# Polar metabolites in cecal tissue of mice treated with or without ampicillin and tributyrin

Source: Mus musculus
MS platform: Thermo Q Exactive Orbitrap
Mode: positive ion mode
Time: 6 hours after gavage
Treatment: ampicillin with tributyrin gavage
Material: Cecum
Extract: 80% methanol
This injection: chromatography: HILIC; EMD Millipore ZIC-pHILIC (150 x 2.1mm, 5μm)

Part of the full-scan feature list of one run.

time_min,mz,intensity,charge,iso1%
2.70,189.123,9.9e4,-,-
2.70,270.155,9.5e4,-,-
2.70,149.023,8.3e4,-,-
2.70,223.096,6.1e4,-,-
2.70,253.128,5.8e4,-,-
2.70,243.159,5.7e4,-,-
2.71,482.421,7.3e5,-,-
2.71,468.404,1.4e5,-,-
2.71,743.639,9.4e4,-,-
2.71,606.373,7.0e4,-,-
2.73,185.128,5.7e5,1,11
2.73,186.112,4.8e5,1,8
2.73,199.108,2.9e5,-,-
2.73,313.237,2.1e5,1,19
2.73,194.085,1.3e5,-,-
2.73,163.039,1.1e5,-,-
2.73,286.147,8.7e4,-,-
2.73,258.279,8.7e4,-,-
2.73,188.164,8.1e4,-,-
2.73,175.096,7.9e4,-,-
2.73,156.102,7.0e4,-,-
2.73,243.207,5.8e4,-,-
2.74,623.411,2.7e5,-,-
2.74,538.350,2.3e5,-,-
2.74,733.611,2.0e5,-,-
2.74,781.591,1.5e5,-,-
2.74,572.334,1.5e5,-,-
2.74,620.392,1.4e5,-,-
2.74,516.318,1.3e5,-,-
2.76,100.076,7.0e5,-,-
2.76,132.102,3.0e5,-,-
2.76,143.082,2.2e5,-,-
2.76,148.097,1.8e5,-,-
2.76,246.243,1.8e5,-,-
2.76,167.107,1.2e5,-,-
2.76,175.087,9.7e4,-,-
2.76,134.063,9.4e4,-,-
2.76,304.158,8.9e4,-,-
2.76,117.102,8.9e4,-,-
2.76,189.112,8.7e4,-,-
2.76,210.087,8.6e4,-,-
2.76,185.117,8.0e4,-,-
2.76,340.197,7.8e4,-,-
2.76,311.222,6.8e4,-,-
2.76,219.123,6.6e4,-,-
2.76,207.123,6.6e4,-,-
2.76,85.065,6.3e4,-,-
2.76,279.144,6.3e4,-,-
2.76,83.049,6.0e4,-,-
2.76,171.138,6.0e4,-,-
2.77,594.376,7.2e5,1,31
2.77,476.373,5.9e5,1,28
2.77,478.389,5.8e5,1,32
2.77,440.373,4.0e5,-,-
2.77,442.389,3.5e5,-,-
2.77,483.424,2.2e5,-,-
2.77,673.527,1.9e5,-,-
2.79,300.290,6.1e5,1,18
2.79,196.097,5.4e5,-,-
2.79,382.143,4.8e5,-,-
2.79,89.059,4.2e5,-,-
2.79,238.165,4.0e5,-,-
2.79,122.027,2.9e5,-,-
2.79,72.970,2.7e5,-,-
2.79,139.112,2.1e5,-,-
2.79,174.149,1.9e5,-,-
2.79,264.269,1.4e5,-,-
2.79,296.170,1.4e5,-,-
2.79,262.238,1.4e5,-,-
2.79,258.116,1.3e5,-,-
2.79,397.179,1.3e5,-,-
2.79,204.105,1.3e5,-,-
2.79,266.284,1.0e5,-,-
2.79,340.175,8.9e4,-,-
2.79,234.149,8.9e4,-,-
2.79,99.092,8.8e4,-,-
2.79,87.044,6.9e4,-,-
2.79,226.128,6.8e4,-,-
2.80,598.431,5.3e5,-,-
2.80,717.555,4.8e5,-,-
2.80,474.358,4.0e5,1,43
2.80,594.449,3.4e5,-,-
2.82,422.326,4.2e5,1,29
2.82,414.358,3.7e5,1,19
2.82,230.248,3.6e5,-,-
2.82,177.112,2.5e5,-,-
2.82,238.253,1.7e5,-,-
2.82,331.205,1.4e5,-,-
2.82,412.342,1.2e5,-,-
2.82,353.232,7.0e4,-,-
2.82,272.258,6.9e4,-,-
2.82,165.112,6.4e4,-,-
2.83,592.470,7.3e5,-,-
2.83,572.370,6.0e5,-,-
2.83,536.371,5.4e5,-,-
2.83,573.356,4.4e5,-,-
2.83,564.438,2.3e5,-,-
2.85,133.086,7.0e5,1,5
2.85,396.311,6.4e5,1,23
2.85,100.076,5.1e5,-,-
